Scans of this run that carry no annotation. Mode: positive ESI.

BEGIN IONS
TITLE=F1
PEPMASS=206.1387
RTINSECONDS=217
206.1416 100
202.0195 13
188.1298 36
177.0871 16
176.9957 16
170.1199 32
169.1055 24
123.0761 16
END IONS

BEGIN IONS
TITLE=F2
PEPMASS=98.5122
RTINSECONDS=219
98.5119 100
90.5061 17
89.5093 40
87.5046 14
87.0047 35
END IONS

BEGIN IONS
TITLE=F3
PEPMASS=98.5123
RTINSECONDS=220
89.8914 6
87.0026 59
86.0071 22
82.9970 44
77.9988 100
END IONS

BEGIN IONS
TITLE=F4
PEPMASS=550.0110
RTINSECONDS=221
538.4990 38
526.9952 100
509.0092 14
488.0049 15
483.9475 16
481.7633 14
411.9375 14
382.8604 14
133.9712 42
115.9586 47
END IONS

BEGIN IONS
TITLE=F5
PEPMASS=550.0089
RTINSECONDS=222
550.0018 15
539.0033 11
538.4994 35
527.5059 10
526.9885 100
517.9854 26
392.8375 11
134.9909 10
115.9587 29
74.9327 10
END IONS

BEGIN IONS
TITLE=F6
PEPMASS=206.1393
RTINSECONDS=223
206.1403 100
183.9481 5
148.9501 27
103.0770 25
END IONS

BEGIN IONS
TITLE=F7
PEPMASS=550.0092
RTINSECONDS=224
538.5092 15
530.5042 15
527.4987 28
526.9902 100
474.9362 14
471.0529 18
321.9330 15
319.9373 16
310.9666 15
115.9573 47
END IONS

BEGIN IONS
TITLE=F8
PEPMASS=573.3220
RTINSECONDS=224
541.2786 22
414.8605 8
316.1779 18
315.1775 100
285.1591 11
284.1506 10
283.1532 91
207.0990 70
195.0957 31
177.0885 48
END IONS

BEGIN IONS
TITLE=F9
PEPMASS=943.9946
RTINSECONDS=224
943.9940 100
916.4315 10
894.8815 10
862.6219 15
860.0662 18
808.0052 10
734.5183 10
703.8487 12
616.1697 10
437.2462 16
END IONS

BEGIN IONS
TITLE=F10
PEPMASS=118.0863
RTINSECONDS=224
118.0869 100
113.9652 17
END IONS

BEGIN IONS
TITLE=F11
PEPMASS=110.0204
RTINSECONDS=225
110.0196 94
100.0133 4
99.9453 4
99.0135 74
98.0138 5
96.9400 5
96.0100 18
90.0077 7
87.0036 100
77.9983 5
END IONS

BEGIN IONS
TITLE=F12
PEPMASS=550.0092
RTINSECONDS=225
539.4976 11
538.5110 22
537.9941 16
527.9824 11
527.5110 21
526.9935 100
485.4676 21
366.1479 13
268.0107 11
115.9607 19
END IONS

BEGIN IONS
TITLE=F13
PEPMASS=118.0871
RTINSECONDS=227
118.0882 100
113.9616 16
112.9516 11
90.9050 10
END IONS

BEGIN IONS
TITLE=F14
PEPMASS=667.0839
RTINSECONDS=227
622.0280 100
475.9929 19
457.9870 13
413.9780 15
352.9666 10
305.8762 14
289.9404 25
285.0790 10
283.1670 11
226.9332 10
END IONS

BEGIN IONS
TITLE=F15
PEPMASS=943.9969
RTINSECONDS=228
943.9958 100
883.6466 18
871.5796 13
851.2078 12
755.7656 14
730.8789 29
623.2264 14
488.3691 13
394.8517 14
261.1759 13
END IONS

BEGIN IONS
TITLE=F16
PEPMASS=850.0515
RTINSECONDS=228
850.0466 34
808.9933 18
808.0068 100
807.9086 8
738.7927 10
678.8576 8
635.9670 10
226.1065 9
225.9311 13
97.0273 9
END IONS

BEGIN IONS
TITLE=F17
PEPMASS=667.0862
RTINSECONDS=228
624.0218 17
623.0458 19
622.0330 100
537.4623 11
521.2238 12
456.1446 12
434.9587 12
373.9579 18
289.9424 14
223.0181 13
END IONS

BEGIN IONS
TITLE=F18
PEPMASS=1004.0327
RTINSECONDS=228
964.8976 9
957.9289 11
945.0043 21
943.9896 100
770.0374 11
763.3362 11
672.0624 12
600.3409 7
577.8355 7
441.0483 8
END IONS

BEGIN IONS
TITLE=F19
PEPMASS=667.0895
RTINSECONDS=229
623.0276 14
622.0309 100
593.5607 9
562.3579 12
540.0015 15
451.7558 10
332.9522 12
309.9467 9
271.9415 10
239.1199 12
END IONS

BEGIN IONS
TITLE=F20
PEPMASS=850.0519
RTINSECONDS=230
850.0644 44
809.0055 42
808.0069 100
613.6442 20
590.6714 16
470.9308 17
346.8026 14
338.8327 14
243.8894 15
217.0701 16
END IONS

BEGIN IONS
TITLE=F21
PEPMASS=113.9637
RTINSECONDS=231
113.9633 100
108.9600 5
END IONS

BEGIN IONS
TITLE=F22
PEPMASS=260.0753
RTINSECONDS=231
260.0761 100
258.0790 53
212.0364 20
207.0128 21
204.1078 16
184.0400 24
167.0194 50
150.9501 18
145.9516 19
104.0557 26
END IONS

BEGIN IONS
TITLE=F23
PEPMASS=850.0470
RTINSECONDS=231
850.0451 40
809.0080 27
808.1158 15
808.0112 100
771.5195 13
583.9704 19
543.9932 21
359.9392 14
321.0293 13
247.9284 17
END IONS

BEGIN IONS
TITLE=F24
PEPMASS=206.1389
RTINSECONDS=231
206.1358 100
188.1301 33
161.9240 28
114.9655 20
END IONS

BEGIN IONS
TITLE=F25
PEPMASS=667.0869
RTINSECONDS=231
623.0436 17
622.0276 100
621.9578 12
415.9712 9
374.8033 9
351.9621 8
343.0334 9
332.0013 8
227.9194 9
177.0866 14
END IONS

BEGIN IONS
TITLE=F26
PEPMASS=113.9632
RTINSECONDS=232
113.9637 100
93.8998 4
90.9468 12
END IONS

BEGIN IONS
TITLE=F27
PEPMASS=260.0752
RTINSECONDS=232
260.0764 100
258.0775 46
241.0688 20
240.0726 32
239.9298 18
189.0645 14
176.1047 24
172.8595 14
167.0141 85
131.0503 14
END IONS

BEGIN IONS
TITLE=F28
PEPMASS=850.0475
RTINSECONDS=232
850.0583 43
808.9987 39
808.0029 100
675.9921 17
652.7028 16
543.9560 19
336.9398 18
332.3120 19
228.1199 17
175.9954 17
END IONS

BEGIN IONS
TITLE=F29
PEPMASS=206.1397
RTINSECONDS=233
206.1403 100
184.9653 14
178.9994 15
177.0824 26
139.9774 13
END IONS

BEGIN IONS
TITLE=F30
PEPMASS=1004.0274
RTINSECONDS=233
944.9520 40
943.9984 100
943.9262 29
793.8262 22
498.8398 27
471.2418 22
413.2097 22
302.1728 28
290.9012 28
165.0896 36
END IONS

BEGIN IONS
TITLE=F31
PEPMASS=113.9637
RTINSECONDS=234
113.9641 100
100.9457 12
95.9552 15
END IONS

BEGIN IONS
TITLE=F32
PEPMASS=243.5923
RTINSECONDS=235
219.0929 10
218.1109 13
210.0753 14
208.0939 11
207.1434 9
207.0978 36
178.0895 15
177.0879 100
163.0022 13
123.0644 10
END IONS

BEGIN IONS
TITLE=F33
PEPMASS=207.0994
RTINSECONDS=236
184.9645 37
178.1019 61
177.0883 100
162.9913 29
138.9651 35
132.1005 37
125.9882 33
102.0559 42
END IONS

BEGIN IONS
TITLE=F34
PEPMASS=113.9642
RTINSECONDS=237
113.9638 100
98.9614 13
91.9151 4
90.9459 23
END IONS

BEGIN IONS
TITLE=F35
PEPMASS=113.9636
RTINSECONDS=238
113.9634 100
91.9506 4
END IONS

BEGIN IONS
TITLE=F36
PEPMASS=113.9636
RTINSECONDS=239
113.9638 100
90.9516 5
81.0163 8
END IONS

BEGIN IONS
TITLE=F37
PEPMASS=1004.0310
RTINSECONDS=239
946.0023 40
945.0522 20
944.9748 17
943.9978 100
943.4141 17
824.4639 17
809.8657 13
635.7195 13
442.6545 12
194.8790 15
END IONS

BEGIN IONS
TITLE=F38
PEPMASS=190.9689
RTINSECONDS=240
190.9671 38
174.1118 37
167.9522 52
167.9234 29
157.0139 26
150.9334 42
149.9412 100
141.9509 26
125.9416 26
123.0144 38
END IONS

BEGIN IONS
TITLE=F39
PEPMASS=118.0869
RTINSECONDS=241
118.0859 100
90.9030 11
END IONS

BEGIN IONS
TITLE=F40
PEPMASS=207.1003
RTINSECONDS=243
202.9833 40
188.1325 38
177.0895 100
102.8752 7
102.0562 31
END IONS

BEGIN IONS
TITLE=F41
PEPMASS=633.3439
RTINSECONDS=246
601.3122 61
571.3073 33
345.1875 53
315.1766 86
301.1595 57
283.1519 61
207.1186 38
207.0965 91
177.0886 100
163.0741 47
END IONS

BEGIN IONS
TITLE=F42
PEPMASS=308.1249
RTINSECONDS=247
283.9865 40
267.1352 32
266.0724 32
243.8873 32
230.0499 32
179.1034 100
159.9693 65
137.0582 34
109.0982 44
77.0407 47
END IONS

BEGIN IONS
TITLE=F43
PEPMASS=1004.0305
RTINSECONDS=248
944.9840 20
943.9932 100
943.8902 16
922.6487 13
853.0864 13
797.2189 14
684.0679 18
566.3622 14
527.4817 15
140.0678 15
END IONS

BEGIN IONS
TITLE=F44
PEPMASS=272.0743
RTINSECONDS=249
272.0767 100
249.0166 15
246.0172 12
208.1448 11
190.9656 17
167.0132 10
155.1254 14
129.9606 16
121.0629 11
107.0492 17
END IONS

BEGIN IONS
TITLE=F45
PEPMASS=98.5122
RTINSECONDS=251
90.0075 83
87.0035 100
77.9990 34
END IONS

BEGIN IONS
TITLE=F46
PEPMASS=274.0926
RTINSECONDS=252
274.0912 100
255.1518 28
250.0652 33
246.0406 33
224.0571 29
191.0869 28
188.9692 24
188.0205 28
167.0099 40
113.0612 32
END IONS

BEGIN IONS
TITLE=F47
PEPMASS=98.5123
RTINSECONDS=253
96.0107 24
87.0030 100
86.0045 5
82.0019 11
77.9980 70
END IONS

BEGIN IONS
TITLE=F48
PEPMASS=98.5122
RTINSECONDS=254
96.9993 23
90.9502 21
90.0062 12
87.0035 100
84.0944 5
83.9953 8
77.9994 60
END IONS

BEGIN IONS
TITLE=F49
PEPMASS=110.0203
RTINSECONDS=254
110.0221 76
99.9477 24
99.0650 16
99.0118 52
97.0088 11
96.0071 47
90.9459 12
90.0065 19
87.0042 100
79.0140 10
END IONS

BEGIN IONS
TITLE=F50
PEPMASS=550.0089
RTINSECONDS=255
538.5057 50
527.4927 21
526.9913 100
518.4879 16
460.9986 14
344.8747 15
321.9318 14
312.1866 14
204.9555 13
115.9584 53
END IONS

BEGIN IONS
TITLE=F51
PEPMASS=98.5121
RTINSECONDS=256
90.0037 21
87.0022 100
86.9793 13
77.9950 28
END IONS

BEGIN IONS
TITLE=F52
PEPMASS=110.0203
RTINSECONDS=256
110.0202 100
99.9495 8
99.8576 4
99.0137 34
98.0151 14
96.0122 5
90.9493 6
88.0535 3
87.0022 48
77.9991 15
END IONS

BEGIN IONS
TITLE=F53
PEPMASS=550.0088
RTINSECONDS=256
538.4991 32
527.4897 42
526.9948 100
525.9906 30
523.9572 16
518.4771 14
511.5456 15
196.0002 13
156.9856 14
115.9586 63
END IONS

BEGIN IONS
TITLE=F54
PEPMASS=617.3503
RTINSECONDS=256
585.3231 100
359.1990 33
315.1821 31
283.1526 52
272.1586 23
271.1533 44
207.0980 54
195.0950 62
177.0896 63
165.0902 37
END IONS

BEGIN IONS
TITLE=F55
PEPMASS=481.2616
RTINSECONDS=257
363.2647 24
360.2100 24
359.2049 78
329.1906 59
298.8951 24
284.1425 27
283.1494 45
267.1210 24
207.0978 100
177.0881 33
END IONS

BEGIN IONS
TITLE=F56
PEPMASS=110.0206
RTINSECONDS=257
110.0218 82
99.9483 17
99.0115 100
98.0151 14
90.0061 14
87.0030 82
86.0081 27
83.9943 15
81.9386 16
77.9963 37
END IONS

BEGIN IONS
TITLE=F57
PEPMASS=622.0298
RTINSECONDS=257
622.0320 100
540.0023 13
477.9811 7
431.8461 2
414.9812 3
393.9685 8
333.0069 2
329.9523 3
268.9917 3
252.9269 2
END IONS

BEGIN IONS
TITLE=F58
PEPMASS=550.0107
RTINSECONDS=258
538.5358 17
538.4930 43
527.9927 16
527.4991 27
526.9934 100
525.9978 15
508.9807 26
321.9281 29
248.9106 15
115.9590 58
END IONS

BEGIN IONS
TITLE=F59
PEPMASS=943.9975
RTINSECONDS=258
943.9868 100
861.8329 8
858.6836 8
841.5454 8
735.3286 9
720.3899 10
658.7293 15
598.9052 10
578.2889 9
418.7760 8
END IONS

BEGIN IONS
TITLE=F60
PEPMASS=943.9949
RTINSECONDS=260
943.9954 100
829.5006 26
768.7788 27
739.3816 30
736.1375 27
697.3374 22
656.3608 23
590.5447 31
487.8090 26
413.8179 30
END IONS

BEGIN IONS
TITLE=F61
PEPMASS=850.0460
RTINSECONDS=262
850.0380 18
808.0054 100
787.7916 9
738.2120 10
675.9772 17
667.2288 10
626.6940 9
320.9187 10
319.9369 17
299.9282 9
END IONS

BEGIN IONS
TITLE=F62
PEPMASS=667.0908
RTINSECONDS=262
623.0417 19
622.0235 100
595.8661 13
592.3171 9
540.0265 9
533.8489 8
476.8066 11
439.3350 12
339.0865 8
310.9508 9
END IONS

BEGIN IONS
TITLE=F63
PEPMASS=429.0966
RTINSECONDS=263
429.1005 100
398.9714 21
344.7857 20
322.9939 22
298.0217 20
294.3096 20
188.9923 24
174.9826 21
169.0119 21
164.1067 20
END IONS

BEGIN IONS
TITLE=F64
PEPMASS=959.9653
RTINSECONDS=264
959.9583 100
958.0028 43
917.0725 18
705.9151 18
678.0131 17
519.4006 20
460.7994 18
434.1607 24
309.7961 18
85.0992 30
END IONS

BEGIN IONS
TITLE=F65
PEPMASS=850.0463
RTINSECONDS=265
850.0530 31
808.9948 27
807.9998 100
765.6334 7
695.9965 10
669.7285 7
581.7609 7
546.0374 7
397.8921 9
277.9303 10
END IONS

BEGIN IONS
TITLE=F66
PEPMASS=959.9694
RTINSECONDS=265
835.5610 70
746.7854 73
701.3535 64
684.7238 76
681.6355 62
583.3071 58
479.2797 57
471.9688 100
421.7393 58
283.9436 88
END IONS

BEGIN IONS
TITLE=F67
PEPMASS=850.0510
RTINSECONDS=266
850.0457 27
809.0210 9
807.9972 100
594.2911 10
544.3749 12
543.9652 13
523.9569 9
484.8533 9
288.3537 12
236.9551 10
END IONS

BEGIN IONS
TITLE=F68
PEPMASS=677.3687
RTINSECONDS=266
645.3483 34
613.3201 50
359.2131 43
345.1863 34
315.1816 38
283.1542 100
253.1454 47
239.1251 48
207.1004 34
177.0936 42
END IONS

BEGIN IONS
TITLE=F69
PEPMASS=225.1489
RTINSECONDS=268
225.1506 100
210.1339 10
200.9717 23
185.0548 11
184.9698 13
182.0232 9
159.9703 29
154.0446 15
141.9552 19
131.9741 13
END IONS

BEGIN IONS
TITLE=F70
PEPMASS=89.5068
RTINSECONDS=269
87.0350 8
87.0046 100
83.0006 20
77.9979 76
END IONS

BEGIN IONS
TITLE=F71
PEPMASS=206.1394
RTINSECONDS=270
206.1426 100
170.1125 21
157.9940 15
125.9847 18
125.9554 18
121.0362 3
END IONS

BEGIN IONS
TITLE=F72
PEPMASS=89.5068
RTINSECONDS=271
88.0063 7
87.0047 100
82.9953 9
77.9984 35
END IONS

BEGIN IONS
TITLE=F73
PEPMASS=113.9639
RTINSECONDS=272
113.9632 100
100.9392 7
91.0989 3
90.9459 13
83.0568 7
END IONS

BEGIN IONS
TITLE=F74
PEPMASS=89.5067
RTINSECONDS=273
87.1048 8
87.0028 100
82.9971 26
77.9976 41
END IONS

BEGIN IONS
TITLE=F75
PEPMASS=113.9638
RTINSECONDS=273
113.9651 100
90.9469 2
END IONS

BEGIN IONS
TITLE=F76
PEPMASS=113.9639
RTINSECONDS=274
113.9638 100
100.9418 9
90.9455 5
END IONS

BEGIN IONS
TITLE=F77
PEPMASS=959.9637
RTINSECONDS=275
959.9573 100
932.7530 30
899.1644 28
805.9786 27
689.5663 36
560.9302 29
549.0241 30
513.8762 33
498.6655 40
492.6693 32
END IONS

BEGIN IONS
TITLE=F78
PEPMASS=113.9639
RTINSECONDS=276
113.9640 100
102.0016 8
90.9495 1
END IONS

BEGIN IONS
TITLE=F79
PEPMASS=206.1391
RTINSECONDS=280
206.1367 100
188.0000 12
177.0957 16
163.9677 17
149.0950 8
141.9532 13
103.0511 7
END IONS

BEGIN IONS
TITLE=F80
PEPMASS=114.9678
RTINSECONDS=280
106.9915 100
END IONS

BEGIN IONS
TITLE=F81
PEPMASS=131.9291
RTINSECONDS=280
131.9297 100
126.9750 31
114.9476 29
113.9619 72
108.0651 31
104.0087 39
END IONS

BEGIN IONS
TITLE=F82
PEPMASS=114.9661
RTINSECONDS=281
105.9306 39
90.9514 100
END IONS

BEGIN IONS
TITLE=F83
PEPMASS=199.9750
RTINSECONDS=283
182.9637 38
178.0621 48
177.9839 39
176.9579 49
165.1611 32
158.9642 100
158.0021 40
131.9760 35
113.9624 46
106.9894 37
END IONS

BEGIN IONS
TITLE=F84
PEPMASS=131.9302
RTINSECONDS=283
131.9283 100
121.9651 5
113.9665 27
102.9655 12
90.9772 16
90.9034 14
89.9639 15
END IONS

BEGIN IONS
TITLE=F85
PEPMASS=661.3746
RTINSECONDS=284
630.3508 35
629.3440 77
597.3134 31
359.2041 39
283.1504 30
253.1399 20
239.1231 38
207.0970 100
177.0882 64
163.0730 46
END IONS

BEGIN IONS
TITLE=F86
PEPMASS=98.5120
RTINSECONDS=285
87.0054 100
77.9992 42
END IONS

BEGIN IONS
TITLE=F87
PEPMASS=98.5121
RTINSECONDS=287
96.0129 36
87.0048 100
86.0054 38
77.9977 55
END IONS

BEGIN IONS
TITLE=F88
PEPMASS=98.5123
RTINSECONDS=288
96.0107 22
93.0913 5
91.0832 2
88.0010 3
87.0053 100
86.0049 11
78.0002 36
END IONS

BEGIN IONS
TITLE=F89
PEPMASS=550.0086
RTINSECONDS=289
538.4921 49
527.9958 38
527.4954 89
526.9938 100
322.8616 25
304.9107 27
283.8091 24
267.9933 25
175.9959 23
115.9575 56
END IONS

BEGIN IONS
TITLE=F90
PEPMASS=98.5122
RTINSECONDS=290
96.0099 30
90.9552 25
88.0032 30
87.0044 100
81.9979 33
77.9991 56
END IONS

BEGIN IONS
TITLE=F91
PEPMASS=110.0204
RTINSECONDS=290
110.0197 100
100.0106 10
99.0137 84
96.9644 9
96.0097 27
87.0034 37
82.9956 14
81.9411 10
81.0680 9
77.9974 21
END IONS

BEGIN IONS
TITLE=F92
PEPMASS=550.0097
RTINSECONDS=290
539.0054 15
538.5088 25
529.0159 11
527.4901 36
526.9923 100
309.9708 7
229.9199 8
201.0229 9
133.9724 12
115.9601 26
END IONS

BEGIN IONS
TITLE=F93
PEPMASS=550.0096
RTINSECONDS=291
538.9990 13
538.5349 10
538.5017 13
527.9913 13
527.4904 35
526.9964 100
517.9774 16
453.9551 11
239.1658 10
115.9610 13
END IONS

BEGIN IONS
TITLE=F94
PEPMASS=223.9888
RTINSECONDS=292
217.9994 13
210.9695 18
201.0236 13
183.9434 16
169.0956 23
141.9570 100
141.9348 18
118.9484 25
99.0403 17
97.9723 16
END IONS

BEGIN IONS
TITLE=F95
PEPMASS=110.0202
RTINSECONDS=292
110.0198 100
108.0194 4
99.9578 1
99.0136 46
98.0160 2
96.0095 18
90.0075 14
87.0037 44
81.9357 6
78.0003 13
END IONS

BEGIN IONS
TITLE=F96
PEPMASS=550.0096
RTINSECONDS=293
538.4905 26
529.5166 18
527.9931 24
527.5074 25
526.9873 100
525.9535 27
472.2453 17
238.9550 19
133.9709 20
115.9589 72
END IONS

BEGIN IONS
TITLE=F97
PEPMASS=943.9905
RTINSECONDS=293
943.9927 100
897.9365 14
704.7480 14
687.9059 18
657.9198 12
559.2620 13
495.7068 11
463.6883 19
360.8770 16
207.1003 16
END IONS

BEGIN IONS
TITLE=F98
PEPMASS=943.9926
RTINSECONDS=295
943.9964 100
707.2838 14
695.4070 13
690.8536 10
687.0150 10
680.5574 16
633.1633 10
568.0689 11
548.4249 12
232.9236 11
END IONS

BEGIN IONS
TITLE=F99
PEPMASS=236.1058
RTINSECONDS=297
225.1099 100
219.1383 26
212.9878 30
210.9756 24
208.0353 33
205.9624 44
196.1020 40
186.9843 18
161.9707 39
141.9593 35
END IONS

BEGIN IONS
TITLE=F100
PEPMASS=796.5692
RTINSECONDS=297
734.9679 3
699.2474 3
423.3251 5
423.2734 2
422.3193 26
421.3181 90
377.2610 23
376.2587 100
293.2324 3
246.1932 3
END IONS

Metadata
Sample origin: Homo sapiens
Mass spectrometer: maXis
Sample: dentition stage: Mixed; material: saliva; extract: methanol-water (4:1); method: C18 reverse phase, ESI positive, maXis; clinical group: severe dental caries
Project: Children Saliva
